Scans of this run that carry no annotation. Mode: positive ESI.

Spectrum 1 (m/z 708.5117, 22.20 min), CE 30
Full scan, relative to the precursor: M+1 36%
m/z;norm. int.
119.0681;0.28
214.9196;0.77
258.0889;0.35
282.8171;0.34
495.2637;1.00
551.3251;0.53
556.9875;0.32
590.7136;0.32
651.8053;0.34

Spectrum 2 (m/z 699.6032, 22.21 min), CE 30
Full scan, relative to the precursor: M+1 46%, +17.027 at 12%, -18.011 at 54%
m/z;norm. int.
105.0700;0.40
112.8843;0.14
151.8887;0.16
302.7921;0.65
349.8814;0.16
355.2986;0.16
358.3099;0.25
363.8183;0.18
384.3243;1.00
400.3194;0.32
417.3463;0.21
560.6102;0.17

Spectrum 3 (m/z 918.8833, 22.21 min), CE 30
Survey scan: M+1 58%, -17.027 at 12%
m/z;norm. int.
71.0861;0.66
78.0106;0.37
83.0859;0.41
97.1017;0.88
146.8567;0.39
147.8330;0.37
151.0949;0.42
152.9887;0.43
182.7912;0.39
183.9468;0.40
186.8867;0.45
291.7530;0.43
302.7962;1.00
447.1926;0.55
627.6266;0.47

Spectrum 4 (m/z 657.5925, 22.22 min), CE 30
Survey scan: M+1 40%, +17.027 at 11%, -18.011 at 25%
m/z;norm. int.
69.0191;0.10
94.9154;0.10
96.1133;0.10
98.9263;0.11
105.0700;0.26
302.7924;0.92
358.3097;1.00
382.3563;0.10
384.3252;0.62
434.4155;0.12
522.7404;0.11
596.7537;0.12
616.3897;0.14

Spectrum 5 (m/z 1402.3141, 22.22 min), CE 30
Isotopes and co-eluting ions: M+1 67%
m/z;norm. int.
176.2287;0.17
243.2095;0.19
302.7899;1.00
313.9988;0.19
358.8425;0.19
369.3515;0.84
370.3532;0.32
471.9619;0.19
482.0991;0.18
577.9769;0.19

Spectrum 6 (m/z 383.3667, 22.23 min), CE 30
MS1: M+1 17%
m/z;norm. int.
55.0677;0.19
95.0858;0.26
149.1320;0.29
155.8570;0.21
211.7643;0.26
211.7790;1.00
211.7954;0.50
213.9909;0.19
302.7851;0.24
350.9108;0.22
383.3653;0.61

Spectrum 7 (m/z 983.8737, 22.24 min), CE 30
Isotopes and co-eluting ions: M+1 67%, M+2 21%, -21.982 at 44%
m/z;norm. int.
105.0700;0.03
131.0856;0.04
302.7903;0.06
355.2983;0.11
384.3252;1.00
401.3517;0.28

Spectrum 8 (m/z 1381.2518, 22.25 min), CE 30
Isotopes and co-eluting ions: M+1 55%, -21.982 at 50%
m/z;norm. int.
118.9180;0.18
257.9313;0.15
281.9431;0.16
294.9350;0.20
302.7866;1.00
302.8109;0.39
305.1794;0.18
333.2757;0.57
351.8382;0.18
369.3503;0.18
393.4735;0.18
473.7759;0.18
479.9410;0.17
701.6193;0.47
702.6230;0.34
923.0518;0.21
953.7411;0.19
1146.4031;0.24

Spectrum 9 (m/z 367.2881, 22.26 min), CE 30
m/z;norm. int.
64.9851;0.22
128.0529;0.18
139.1430;0.18
153.0623;0.18
159.1152;0.16
275.0323;0.18
302.7942;1.00
329.8196;0.18
344.9838;0.20

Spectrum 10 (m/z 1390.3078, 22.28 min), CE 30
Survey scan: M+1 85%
m/z;norm. int.
115.9775;0.14
155.1469;0.16
190.9850;0.17
282.0312;0.19
294.9089;0.15
302.7845;1.00
302.8086;0.33
603.8109;0.18
712.9556;0.28
717.0021;0.17
765.0609;0.18
1307.6996;0.19

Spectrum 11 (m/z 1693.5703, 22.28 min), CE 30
m/z;norm. int.
123.1163;0.26
128.0301;0.25
214.2668;0.69
214.2790;0.38
274.1184;0.28
288.4954;0.27
330.5821;0.30
332.8393;0.30
473.9583;0.28
585.0421;0.30
603.5309;0.79
604.5372;0.32
631.5643;0.64
639.1572;0.31
687.6266;0.51
715.6552;1.00
716.6609;0.52
720.8975;0.37
776.1347;0.28
1289.5985;0.37
1554.0139;0.31
1581.2916;0.41

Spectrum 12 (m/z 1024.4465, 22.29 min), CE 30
m/z;norm. int.
101.9879;0.33
148.8409;0.28
302.7757;0.58
302.7997;1.00
346.7804;0.27
545.3410;0.30
569.5973;0.29
573.5961;0.28
705.0543;0.37
777.5457;0.33

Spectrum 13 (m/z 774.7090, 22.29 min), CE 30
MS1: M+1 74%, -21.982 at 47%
m/z;norm. int.
69.9442;0.05
70.0938;0.05
74.0969;1.00
77.0416;0.05
105.1058;0.05
143.8157;0.06
195.0345;0.05
209.8960;0.06
238.9101;0.06
302.7831;0.15
367.0640;0.05
384.3252;0.24
396.7168;0.05
401.3563;0.05
470.8104;0.05

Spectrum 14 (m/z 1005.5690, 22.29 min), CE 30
m/z;norm. int.
74.0606;0.41
74.0970;0.58
90.8729;0.32
93.1236;0.40
139.9201;0.36
209.1961;0.32
214.1068;0.31
269.1141;0.37
302.7849;0.80
302.8028;0.61
367.3925;0.38
382.9167;0.41
705.5880;1.00
934.8516;0.36

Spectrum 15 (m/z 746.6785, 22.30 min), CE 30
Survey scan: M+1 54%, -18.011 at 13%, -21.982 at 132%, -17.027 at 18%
m/z;norm. int.
89.0599;0.07
105.0701;0.05
122.0965;0.03
131.0856;0.04
133.0856;0.05
215.1786;0.03
302.7967;0.10
355.2984;0.10
367.2996;0.04
384.3252;1.00
385.3286;0.10
401.3520;0.36
402.3541;0.04
702.0651;0.03

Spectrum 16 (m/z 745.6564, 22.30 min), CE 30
m/z;norm. int.
131.0852;0.12
218.9769;0.08
302.7947;0.41
384.3252;1.00
401.3523;0.33
440.9896;0.08
704.5236;0.15

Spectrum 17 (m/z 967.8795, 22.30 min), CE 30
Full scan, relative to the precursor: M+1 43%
m/z;norm. int.
82.9327;0.07
95.0861;0.08
131.0853;0.10
302.7835;0.34
302.8042;0.16
355.2989;0.11
384.3252;1.00
386.3400;0.29
401.3512;0.21
706.2563;0.09
706.3185;0.13

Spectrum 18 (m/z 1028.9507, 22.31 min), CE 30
m/z;norm. int.
89.0922;0.07
109.1016;0.09
222.9063;0.07
287.9211;0.09
302.7845;0.24
321.2927;0.07
384.3251;1.00
401.3524;0.28
423.9828;0.08
499.6059;0.07
584.3356;0.07
586.9167;0.07
616.0602;0.08
624.2119;0.08
708.0838;0.09
739.7447;0.10
854.0151;0.08
887.2594;0.08

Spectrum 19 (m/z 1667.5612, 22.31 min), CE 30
m/z;norm. int.
134.7160;0.14
135.8168;0.18
149.9338;0.16
215.3401;0.16
222.0638;0.16
237.4281;0.16
267.6420;0.14
302.7828;1.00
302.8068;0.42
365.5312;0.17
407.4637;0.15
471.4408;0.15
715.6565;0.21
721.2299;0.30
750.1786;0.17
900.1981;0.17
1230.1996;0.20

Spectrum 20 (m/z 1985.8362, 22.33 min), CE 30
m/z;norm. int.
265.2516;0.23
302.7868;0.47
377.3769;0.14
577.5186;0.34
603.5331;0.36
604.5387;0.21
605.5506;0.14
675.7137;0.10
687.4890;0.10
687.6238;0.13
689.6398;0.27
690.6473;0.14
705.0664;0.13
705.1283;0.14
715.6586;1.00
716.6624;0.51
748.8959;0.10
1016.5013;0.10
1064.1898;0.10
1112.4335;0.12
1305.6780;0.10
1574.6106;0.12

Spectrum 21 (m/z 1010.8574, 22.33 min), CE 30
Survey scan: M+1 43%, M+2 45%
m/z;norm. int.
74.0469;0.15
76.0512;0.16
112.0933;0.17
259.0403;0.16
302.7913;1.00
408.4480;0.19
568.7885;0.23
608.1386;0.19
808.0197;0.19
813.7114;0.21

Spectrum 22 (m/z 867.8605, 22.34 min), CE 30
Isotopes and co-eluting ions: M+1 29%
m/z;norm. int.
71.0860;0.80
85.1016;0.81
93.1046;0.40
140.1546;0.30
259.0437;0.41
299.6754;0.37
302.7880;1.00
306.7344;0.35
318.1451;0.34
404.7330;0.34
405.1971;0.35

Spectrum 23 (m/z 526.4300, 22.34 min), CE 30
m/z;norm. int.
52.9335;0.28
86.0680;0.27
89.0600;1.00
133.0854;0.50
135.1520;0.26
167.0739;0.25
302.7875;0.36
311.1188;0.28
359.7338;0.31

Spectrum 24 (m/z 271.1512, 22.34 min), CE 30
m/z;norm. int.
68.9700;0.07
92.9531;0.08
159.0211;0.08
229.1044;0.17
271.1509;1.00

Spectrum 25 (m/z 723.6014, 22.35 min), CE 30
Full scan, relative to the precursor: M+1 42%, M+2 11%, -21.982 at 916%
m/z;norm. int.
52.9816;0.03
75.1006;0.04
94.9241;0.04
185.1225;0.03
186.7727;0.03
275.1248;0.03
302.7870;0.07
344.6615;0.04
349.7766;0.03
369.3505;0.04
370.3545;0.05
459.0449;0.04
495.2643;0.22
551.3267;0.08
593.2550;0.04
644.6577;0.04
698.7217;0.03
723.5988;1.00

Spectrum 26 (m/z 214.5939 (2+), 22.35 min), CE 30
m/z;norm. int.
53.9940;0.28
62.2257;0.40
68.7604;0.31
93.7423;0.34
109.9164;0.31
135.6637;0.29
191.0237;0.72
202.4668;0.30
221.8211;0.28
223.5537;0.33
280.6000;0.36
302.7806;0.99
302.8031;1.00
375.6375;0.30

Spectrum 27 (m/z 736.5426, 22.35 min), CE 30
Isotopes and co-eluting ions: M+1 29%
m/z;norm. int.
61.9923;0.11
74.0970;1.00
154.1323;0.13
162.0139;0.11
204.0315;0.14
250.7228;0.12
282.7547;0.12
302.7682;0.13
302.7882;0.51
322.8312;0.13
524.6766;0.12
569.1554;0.14
643.7673;0.14
701.6076;0.12

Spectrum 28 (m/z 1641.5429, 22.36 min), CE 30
m/z;norm. int.
122.3760;0.12
174.5124;0.12
177.0888;0.11
264.9876;0.11
302.7895;1.00
469.9659;0.11
577.5167;0.15
720.5455;0.25
980.5289;0.12
1048.4304;0.12

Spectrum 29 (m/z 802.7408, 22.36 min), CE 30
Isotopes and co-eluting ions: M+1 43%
m/z;norm. int.
58.9140;0.84
282.8953;0.88
302.7856;1.00
340.9631;0.91
375.9651;0.90

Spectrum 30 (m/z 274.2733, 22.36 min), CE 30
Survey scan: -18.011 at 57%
m/z;norm. int.
123.1592;0.04
130.9432;0.03
175.1475;0.03
240.9620;0.03
256.1777;0.03
274.2734;1.00

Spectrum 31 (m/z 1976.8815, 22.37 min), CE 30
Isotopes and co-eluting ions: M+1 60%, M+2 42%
m/z;norm. int.
147.1163;0.16
149.1322;0.07
151.1474;0.04
161.1322;0.14
165.1637;0.04
175.1479;0.09
179.1791;0.04
189.1635;0.08
193.1946;0.04
203.1790;0.08
229.1944;0.05
233.2258;0.08
243.2103;0.08
257.2261;0.06
259.2411;0.07
273.2574;0.04
287.2730;0.06
302.7924;0.20
369.3508;1.00
370.3546;0.23
710.7451;0.07
1265.6554;0.03

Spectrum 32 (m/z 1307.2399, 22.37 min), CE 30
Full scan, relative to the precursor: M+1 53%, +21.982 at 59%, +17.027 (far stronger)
m/z;norm. int.
109.1010;0.40
135.1165;0.56
147.1165;0.58
161.1321;0.56
175.1483;0.23
223.2433;0.20
243.2107;0.33
302.7836;0.70
369.3506;1.00
370.3539;0.52
511.7629;0.23
650.8326;0.22
688.2482;0.21
701.8867;0.31
701.9473;0.26

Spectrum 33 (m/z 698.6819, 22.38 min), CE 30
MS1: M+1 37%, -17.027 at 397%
m/z;norm. int.
55.0802;0.12
84.9062;0.12
141.0056;0.12
243.1873;0.13
252.1978;0.13
302.7912;1.00
368.9139;0.14
541.5458;0.13
576.3140;0.13

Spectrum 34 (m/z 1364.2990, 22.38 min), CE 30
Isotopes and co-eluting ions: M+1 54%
m/z;norm. int.
103.1114;0.20
111.1134;0.19
159.8259;0.19
175.1480;0.22
261.8102;0.21
301.2883;0.65
302.7771;0.52
302.8015;1.00
369.3513;0.25
383.3661;0.74
389.4400;0.20
447.4426;0.20
516.3646;0.20
570.4183;0.21
612.6718;0.23
707.0472;0.20
712.0824;0.43
720.9029;0.20
1187.8831;0.23

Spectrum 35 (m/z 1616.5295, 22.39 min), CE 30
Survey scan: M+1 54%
m/z;norm. int.
115.4733;0.14
137.4676;0.14
192.5921;0.14
193.8040;0.14
198.5441;0.13
203.0045;0.13
211.6318;0.15
302.7878;1.00
535.1992;0.16
551.5065;0.20
579.5318;0.21
690.6470;0.21
711.8954;0.32
711.9556;0.18
1126.6190;0.14
1292.1281;0.15

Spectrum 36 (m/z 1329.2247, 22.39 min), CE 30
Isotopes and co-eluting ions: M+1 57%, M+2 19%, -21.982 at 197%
m/z;norm. int.
120.9511;0.27
150.9302;0.24
214.9352;1.00
307.2596;0.77
401.0042;0.27
402.7993;0.27
412.9544;0.27
673.6384;0.29
675.6050;0.49
968.8032;0.31
1072.9803;0.37

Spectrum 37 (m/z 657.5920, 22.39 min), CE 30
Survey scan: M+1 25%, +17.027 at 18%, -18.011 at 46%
m/z;norm. int.
103.9789;0.10
105.0702;0.16
125.8928;0.10
129.9679;0.12
171.1206;0.13
251.8105;0.10
302.7849;0.52
302.8061;0.22
358.3098;1.00
384.3253;0.43
526.9757;0.12
621.4279;0.11
641.4861;0.10

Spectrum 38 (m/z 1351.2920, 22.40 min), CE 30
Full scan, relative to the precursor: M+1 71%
m/z;norm. int.
166.1931;0.22
211.7861;0.81
211.7989;1.00
302.7861;0.37
357.3262;0.28
369.3491;0.33
603.3521;0.23
699.1870;0.25
876.5053;0.28
944.5011;0.26
1017.3950;0.25
1130.6859;0.26
1328.9391;0.33

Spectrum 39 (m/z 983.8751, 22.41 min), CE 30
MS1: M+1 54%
m/z;norm. int.
105.0700;0.05
131.0855;0.05
214.1233;0.03
355.2987;0.09
367.2998;0.04
384.3253;1.00
401.3518;0.29

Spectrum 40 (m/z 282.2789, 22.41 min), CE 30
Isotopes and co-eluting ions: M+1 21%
m/z;norm. int.
73.0290;0.18
97.1015;0.29
102.1370;0.16
135.1166;0.16
213.1691;0.62
213.1834;0.35
282.2779;1.00

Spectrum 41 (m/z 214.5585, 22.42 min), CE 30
m/z;norm. int.
81.8760;0.26
84.9202;0.24
115.0967;0.25
130.8364;0.20
191.0238;1.00

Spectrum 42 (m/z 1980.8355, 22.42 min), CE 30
m/z;norm. int.
140.7722;0.27
148.3709;0.22
184.7365;0.23
302.7805;0.75
302.8028;0.63
307.2598;1.00
338.2162;0.26
356.3692;0.24
369.3502;0.53
370.3540;0.50
396.2437;0.27
499.9738;0.24
598.6329;0.27
675.6019;0.69
676.6019;0.36
705.5895;0.42
1193.0208;0.24

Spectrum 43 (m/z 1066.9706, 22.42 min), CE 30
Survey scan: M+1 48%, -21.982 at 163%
m/z;norm. int.
83.0859;0.45
95.0857;0.39
133.8837;0.29
135.1166;0.30
302.7798;1.00
302.8035;0.96
368.8599;0.34
595.0658;0.33
705.6057;0.58
912.2831;0.32

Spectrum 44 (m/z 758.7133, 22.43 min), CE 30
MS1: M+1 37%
m/z;norm. int.
59.9308;0.08
74.0969;1.00
116.9535;0.08
135.1078;0.09
167.0556;0.09
184.0730;0.26
198.2481;0.08
211.9216;0.43
211.9342;0.22
299.0620;0.11
302.7837;0.13
307.3580;0.09
359.0291;0.11
375.9124;0.09
593.6439;0.09
702.7660;0.10

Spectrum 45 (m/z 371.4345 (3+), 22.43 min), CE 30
m/z;norm. int.
81.0702;0.24
91.0575;0.24
95.0858;0.26
109.1012;0.30
124.1198;0.29
129.0545;0.24
135.1165;0.37
136.1199;0.51
147.1164;0.52
148.1200;1.00
149.1322;0.22
150.1353;0.35
161.1321;0.46
162.1356;0.69
176.1510;0.21
204.1827;0.23
216.1821;0.24
245.2168;0.29
275.2637;0.22
285.0088;0.34
289.2793;0.24
302.7961;0.69

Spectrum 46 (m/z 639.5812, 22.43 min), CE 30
m/z;norm. int.
64.0626;0.23
106.0364;0.24
119.8476;0.29
156.1854;0.29
175.9152;0.30
180.0745;0.30
205.0037;0.27
251.8151;0.29
294.7839;0.32
302.7867;1.00
358.3089;0.63
377.3164;0.28
384.3255;0.45
425.8922;0.36
499.1864;0.35
542.3440;0.29

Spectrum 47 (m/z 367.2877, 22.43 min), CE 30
m/z;norm. int.
73.9420;0.10
117.8911;0.11
159.8782;0.11
300.9886;0.11
302.7878;1.00

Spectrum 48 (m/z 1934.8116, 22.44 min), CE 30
m/z;norm. int.
202.7983;0.12
238.5119;0.12
252.1032;0.14
265.2513;0.16
302.7742;0.27
302.7981;1.00
381.7708;0.10
457.0414;0.10
551.4995;0.13
603.5300;0.24
664.6298;0.16
689.6422;0.77
690.6461;0.53
721.8541;0.27
1237.6490;0.16
1344.0087;0.14
1674.8601;0.14

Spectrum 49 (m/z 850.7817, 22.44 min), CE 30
m/z;norm. int.
62.0235;0.58
71.0861;0.73
85.1015;0.74
121.0774;0.51
293.6921;0.60
301.2596;0.63
302.7935;1.00
465.8815;0.66
551.4993;0.86
577.5184;0.98
697.6528;0.64
738.9086;0.60
747.4586;0.58

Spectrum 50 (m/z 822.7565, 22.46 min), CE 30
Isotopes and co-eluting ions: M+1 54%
m/z;norm. int.
89.9507;0.35
119.9545;0.33
194.0079;0.36
218.9249;0.44
256.7106;0.37
277.2371;0.45
302.7791;0.69
302.8011;1.00
444.8830;0.38
609.1177;0.41
638.9749;0.40
702.2349;0.41

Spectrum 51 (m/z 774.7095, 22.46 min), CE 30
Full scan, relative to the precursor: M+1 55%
m/z;norm. int.
74.0969;1.00
85.9553;0.04
110.1120;0.04
131.1510;0.03
140.8395;0.03
147.1169;0.05
233.8421;0.04
302.7878;0.20
344.7124;0.04
369.3523;0.10
384.3257;0.16
401.3515;0.05
588.1840;0.04
704.8828;0.06

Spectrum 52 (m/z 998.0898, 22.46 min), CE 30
m/z;norm. int.
72.0630;0.14
77.0028;0.14
95.8768;0.12
154.1064;0.13
226.9622;0.15
281.1432;0.13
302.7829;1.00
302.8049;0.53
423.4292;0.14
498.3538;0.15
564.8836;0.14
722.0473;0.43

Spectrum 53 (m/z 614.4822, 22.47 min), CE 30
m/z;norm. int.
57.9067;0.15
66.9075;0.18
74.0499;0.15
89.0602;0.96
90.9683;0.15
133.0857;0.56
207.1005;0.19
209.1116;0.19
302.7858;1.00
411.7965;0.20
571.4318;0.19
608.2204;0.18

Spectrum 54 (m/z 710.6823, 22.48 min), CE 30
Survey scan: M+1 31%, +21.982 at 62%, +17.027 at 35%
m/z;norm. int.
66.0518;0.29
114.8981;0.31
121.1016;0.33
302.7994;1.00

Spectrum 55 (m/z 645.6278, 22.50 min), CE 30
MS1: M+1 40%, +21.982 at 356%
m/z;norm. int.
100.1123;0.38
117.1388;0.05
249.2633;0.04
302.7791;0.06
302.8003;0.11
350.9360;0.03
364.3563;0.22
381.3830;1.00
511.8776;0.03
634.9190;0.03

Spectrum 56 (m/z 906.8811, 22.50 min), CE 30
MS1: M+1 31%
m/z;norm. int.
71.0860;0.92
84.9075;0.29
85.1111;0.31
159.8853;0.33
302.7823;1.00
302.8023;0.61
350.2726;0.30
354.0444;0.34
394.3269;0.38
484.1971;0.46

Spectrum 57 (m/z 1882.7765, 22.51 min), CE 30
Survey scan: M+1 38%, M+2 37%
m/z;norm. int.
185.6566;0.14
210.8442;1.00
210.8563;0.31
210.8650;0.20
215.8052;0.13
302.7938;0.42
304.3372;0.12
551.5018;0.24
577.5177;0.23
578.5217;0.22
663.6280;0.63
664.6276;0.51
676.0351;0.13
689.6393;0.31
741.6455;0.14
921.1477;0.14
1045.6859;0.15
1207.5983;0.15

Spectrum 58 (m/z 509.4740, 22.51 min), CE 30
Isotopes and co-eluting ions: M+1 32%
m/z;norm. int.
75.0902;0.23
106.1087;0.23
167.1785;0.27
175.9112;0.26
196.1578;0.25
204.1827;0.22
205.2563;0.23
207.8910;0.21
238.1376;0.23
302.7834;1.00
319.0180;0.24
364.8170;0.25
438.9238;0.24
468.2863;0.31
509.4720;0.31

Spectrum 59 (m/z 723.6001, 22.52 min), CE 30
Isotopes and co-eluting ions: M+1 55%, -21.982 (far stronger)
m/z;norm. int.
61.9858;0.04
68.0180;0.04
154.0631;0.04
158.1071;0.04
230.7587;0.04
271.7944;0.05
295.2127;0.04
302.7981;0.12
320.8656;0.05
439.2035;0.05
439.9829;0.04
444.0626;0.04
470.9208;0.05
495.2652;0.24
551.3264;0.09
723.5992;1.00

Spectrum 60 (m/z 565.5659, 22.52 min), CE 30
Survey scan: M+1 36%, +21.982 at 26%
m/z;norm. int.
59.0548;0.19
59.9398;0.18
100.9173;0.17
140.1780;0.17
195.7889;0.20
282.2780;0.95
302.7973;0.81
309.3253;0.43
310.3098;1.00
319.7128;0.18
327.3353;0.18
366.9367;0.21
459.7149;0.21

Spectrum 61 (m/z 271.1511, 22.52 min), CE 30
m/z;norm. int.
85.0522;0.05
108.1255;0.06
211.0939;0.08
229.1036;0.15
271.1517;1.00

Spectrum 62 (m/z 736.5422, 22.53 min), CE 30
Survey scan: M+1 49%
m/z;norm. int.
58.0307;0.09
62.0933;0.09
74.0969;1.00
74.9022;0.09
99.8532;0.09
137.8399;0.09
261.2223;0.12
302.7895;0.29
310.2956;0.08
330.3280;0.08
510.2026;0.10

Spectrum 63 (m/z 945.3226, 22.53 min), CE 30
m/z;norm. int.
65.9659;0.20
67.0771;0.19
85.9083;0.20
115.1358;0.20
121.0345;0.20
201.9950;0.22
257.1037;0.21
279.7537;0.23
292.2697;0.20
302.7974;1.00
409.7460;0.20
475.7416;0.27
481.1120;0.24
548.4274;0.25
703.8385;0.37
895.3900;0.22

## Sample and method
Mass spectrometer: Thermo Q Exactive HF-X Orbitrap
Method: data-dependent MS2, positive mode
Run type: pooled QC
This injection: material: Hep3B Cells; chromatography: Reversed phase; Thermo Accucore C30 (150 x 2.1mm,2.6um)
Project: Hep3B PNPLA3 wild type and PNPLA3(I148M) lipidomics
